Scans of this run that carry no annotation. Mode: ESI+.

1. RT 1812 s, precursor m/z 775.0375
m/z,Intensity
86.0965,6
114.9156,2
124.9991,3
146.9814,3
184.0731,100
185.0765,8
240.0953,2
314.3060,19
315.3092,37
315.3472,3
355.7846,5
382.7838,3
383.7800,10
399.7756,4
424.8328,3
425.8274,7
440.8125,5
467.8727,8
482.8641,5
509.9217,14
513.8438,7
525.9149,3
540.9161,2
541.9105,7
577.9366,7
590.9407,4
592.5320,3
714.9857,3

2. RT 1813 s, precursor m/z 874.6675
m/z,Intensity
81.0698,2
83.0855,1
86.0962,11
95.0852,3
97.1010,1
104.1069,2
109.1008,2
124.9998,3
146.9815,13
184.0731,100
314.3062,4
669.6174,5
691.6029,9
717.9813,1
815.5945,12
874.6718,6

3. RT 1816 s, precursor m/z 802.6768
m/z,Intensity
86.0961,4
87.0995,1
120.9658,1
124.9995,2
164.0079,1
184.0731,100
185.0764,23
186.0777,12
282.2796,1
623.6185,5
641.6254,2
662.5601,2
760.5385,1

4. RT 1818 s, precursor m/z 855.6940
m/z,Intensity
86.0962,6
124.9994,2
163.0954,2
184.0731,100
185.0765,23
186.0774,14

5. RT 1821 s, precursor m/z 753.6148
m/z,Intensity
86.0961,4
124.9994,2
184.0731,100
185.0764,26
186.0776,11
570.5505,4

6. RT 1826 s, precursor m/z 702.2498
m/z,Intensity
73.0471,20
149.0448,70
150.0453,21
151.0418,31
167.0553,43
169.0523,23
221.0843,92
222.0852,51
223.0819,84
225.0427,92
226.0431,46
227.0405,81
239.0948,93
240.0956,60
241.0925,100
242.0931,20
283.0490,21
295.1028,38
296.1036,36
297.1011,68
298.1013,22
299.0613,40
300.0620,34
301.0594,67
302.0599,22
371.1198,45
372.1206,20
373.1179,21

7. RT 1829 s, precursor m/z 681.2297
m/z,Intensity
73.0466,17
91.0570,8
121.1076,1
149.0444,54
167.0549,34
207.0318,2
209.0117,2
221.0839,82
225.0423,100
225.0627,2
227.0216,18
229.0009,2
239.0944,92
239.1228,2
281.0510,21
283.0288,2
285.0097,4
295.1027,33
299.0218,2
299.0612,63
313.1136,7
355.0692,7
359.0280,3
369.1216,15
440.3150,1
608.4049,1

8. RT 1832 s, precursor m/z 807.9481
m/z,Intensity
86.0963,6
124.9995,4
163.9162,2
184.0732,100
185.0766,11
201.8693,2
624.5701,3

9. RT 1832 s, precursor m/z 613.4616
m/z,Intensity
71.0861,2
79.0546,3
81.0704,3
83.0855,2
109.1008,2
121.1010,3
228.8615,2
264.2690,19
265.2722,15
313.2744,15
314.2770,16
339.2888,12
340.2933,17
389.2115,18
390.3736,4
391.3764,6
445.2009,3
445.2735,100
445.3452,3
483.3263,5
500.3285,23
501.3363,92
501.4200,3
539.3887,10
557.2989,3
557.3981,73
578.5208,13
613.4610,44

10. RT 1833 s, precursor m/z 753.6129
m/z,Intensity
86.0962,3
124.9994,2
184.0731,100
185.0764,26
186.0777,11
570.5494,3

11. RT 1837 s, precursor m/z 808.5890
m/z,Intensity
86.0962,14
124.9996,2
146.9814,12
184.0730,100
185.0762,12
264.2684,6
265.2718,3
586.5925,2
626.5851,57
629.6054,2
750.5764,27

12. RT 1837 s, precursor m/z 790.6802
m/z,Intensity
86.0962,4
87.0996,1
124.9996,3
184.0732,100
185.0765,25
186.0777,16
187.0809,2

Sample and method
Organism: Homo sapiens
Acquired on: Orbitrap Eclipse
Material: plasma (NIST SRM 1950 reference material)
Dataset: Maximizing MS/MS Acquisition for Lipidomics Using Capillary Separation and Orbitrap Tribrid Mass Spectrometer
